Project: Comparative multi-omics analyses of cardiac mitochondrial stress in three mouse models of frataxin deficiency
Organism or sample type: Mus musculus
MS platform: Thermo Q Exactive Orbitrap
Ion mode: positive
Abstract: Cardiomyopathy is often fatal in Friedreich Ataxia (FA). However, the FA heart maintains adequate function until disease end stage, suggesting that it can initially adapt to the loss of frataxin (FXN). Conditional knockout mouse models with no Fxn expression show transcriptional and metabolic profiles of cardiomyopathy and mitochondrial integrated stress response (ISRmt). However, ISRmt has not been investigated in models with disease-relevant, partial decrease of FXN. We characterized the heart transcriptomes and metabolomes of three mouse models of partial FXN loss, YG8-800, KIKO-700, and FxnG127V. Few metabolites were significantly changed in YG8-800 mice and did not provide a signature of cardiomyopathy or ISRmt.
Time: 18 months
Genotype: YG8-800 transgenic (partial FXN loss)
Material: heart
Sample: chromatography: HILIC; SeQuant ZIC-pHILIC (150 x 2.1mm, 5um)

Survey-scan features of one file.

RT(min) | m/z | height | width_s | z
19.06 | 125.060 | 4.0e4 | 11 | -
19.06 | 155.106 | 3.8e4 | 15 | -
19.08 | 84.044 | 3.3e5 | 30 | -
19.08 | 166.097 | 2.6e5 | 7 | -
19.08 | 154.072 | 2.6e5 | 28 | -
19.08 | 144.065 | 1.8e5 | 56 | -
19.08 | 127.048 | 1.8e5 | 6 | -
19.08 | 149.023 | 1.6e5 | 60 | -
19.08 | 108.055 | 1.5e5 | 28 | -
19.08 | 124.039 | 1.5e5 | 10 | -
19.08 | 143.107 | 1.3e5 | 30 | -
19.08 | 151.061 | 1.3e5 | 30 | -
19.08 | 159.157 | 1.1e5 | 10 | -
19.08 | 135.066 | 1.1e5 | 7 | -
19.08 | 175.098 | 9.8e4 | 33 | -
19.08 | 142.050 | 9.5e4 | 33 | -
19.08 | 248.078 | 9.5e4 | 28 | -
19.08 | 208.119 | 9.3e4 | 7 | -
19.08 | 161.082 | 9.2e4 | 33 | -
19.08 | 176.093 | 9.1e4 | 9 | -
19.08 | 196.108 | 8.3e4 | 7 | -
19.08 | 164.093 | 8.1e4 | 32 | -
19.08 | 150.102 | 7.5e4 | 9 | -
19.08 | 308.090 | 7.2e4 | 31 | -
19.08 | 140.071 | 6.5e4 | 31 | -
19.08 | 217.069 | 6.4e4 | 29 | -
19.08 | 127.098 | 6.2e4 | 29 | -
19.08 | 109.076 | 5.9e4 | 31 | -
19.08 | 142.086 | 5.5e4 | 35 | -
19.08 | 136.057 | 5.5e4 | 13 | -
19.08 | 252.109 | 5.4e4 | 28 | -
19.08 | 176.082 | 5.3e4 | 21 | -
19.08 | 160.097 | 5.2e4 | 10 | -
19.08 | 188.092 | 5.2e4 | 9 | -
19.08 | 238.093 | 5.1e4 | 21 | -
19.08 | 219.174 | 5.0e4 | 10 | -
19.08 | 177.113 | 4.9e4 | 9 | -
19.08 | 140.995 | 4.8e4 | 9 | -
19.08 | 232.119 | 4.8e4 | 17 | -
19.08 | 205.069 | 4.7e4 | 20 | -
19.10 | 348.070 | 3.7e5 | 9 | -
19.10 | 372.318 | 2.3e5 | 74 | 1
19.10 | 145.007 | 9.5e4 | 10 | -
19.10 | 160.133 | 9.1e4 | 9 | -
19.10 | 113.060 | 8.4e4 | 25 | -
19.10 | 167.081 | 8.1e4 | 9 | -
19.10 | 136.051 | 7.7e4 | 7 | -
19.10 | 112.076 | 7.6e4 | 33 | -
19.10 | 190.108 | 7.4e4 | 10 | -
19.10 | 165.066 | 7.0e4 | 10 | -
19.10 | 239.114 | 6.8e4 | 6 | -
19.10 | 205.108 | 6.7e4 | 9 | -
19.10 | 247.166 | 5.8e4 | 10 | -
19.10 | 93.021 | 5.3e4 | 23 | -
19.10 | 129.054 | 4.9e4 | 10 | -
19.10 | 80.049 | 4.8e4 | 9 | -
19.10 | 107.060 | 4.4e4 | 9 | -
19.10 | 354.285 | 3.7e4 | 10 | -
19.12 | 163.018 | 2.9e5 | 9 | -
19.12 | 205.029 | 2.7e5 | 10 | -
19.12 | 234.077 | 2.4e5 | 10 | 1
19.12 | 100.076 | 1.9e5 | 9 | -
19.12 | 162.112 | 1.8e5 | 9 | -
19.12 | 428.036 | 1.6e5 | 9 | -
19.12 | 129.091 | 1.5e5 | 9 | -
19.12 | 204.123 | 1.1e5 | 9 | -
19.12 | 120.023 | 1.0e5 | 10 | -
19.12 | 126.022 | 1.0e5 | 34 | -
19.12 | 229.154 | 8.5e4 | 33 | -
19.12 | 370.052 | 6.5e4 | 10 | -
19.12 | 101.060 | 6.1e4 | 31 | -
19.12 | 264.072 | 5.6e4 | 9 | -
19.12 | 161.117 | 5.4e4 | 62 | -
19.12 | 206.067 | 5.4e4 | 15 | -
19.12 | 139.075 | 4.3e4 | 13 | -
19.12 | 139.112 | 4.0e4 | 11 | -
19.12 | 329.005 | 3.9e4 | 11 | -
19.12 | 327.008 | 3.9e4 | 11 | -
19.12 | 279.159 | 3.6e4 | 10 | -
19.12 | 136.112 | 3.0e4 | 9 | -
19.14 | 136.021 | 2.1e5 | 63 | -
19.14 | 144.982 | 1.6e5 | 9 | -
19.14 | 198.001 | 1.6e5 | 10 | -
19.14 | 204.045 | 1.3e5 | 10 | -
19.14 | 144.023 | 1.2e5 | 14 | -
19.14 | 127.075 | 6.5e4 | 29 | -
19.14 | 233.967 | 6.1e4 | 7 | -
19.14 | 122.060 | 6.1e4 | 31 | -
19.14 | 216.011 | 5.5e4 | 9 | -
19.14 | 157.122 | 5.3e4 | 25 | -
19.14 | 374.903 | 4.5e4 | 5 | -
19.14 | 213.159 | 4.0e4 | 11 | -
19.14 | 172.096 | 4.0e4 | 11 | -
19.16 | 142.948 | 3.7e5 | 9 | -
19.16 | 102.091 | 2.4e5 | 57 | -
19.16 | 128.953 | 2.2e5 | 9 | -
19.16 | 164.930 | 1.4e5 | 8 | -
19.16 | 130.086 | 1.3e5 | 9 | -
19.16 | 222.001 | 1.2e5 | 10 | -
19.16 | 88.076 | 1.1e5 | 9 | -
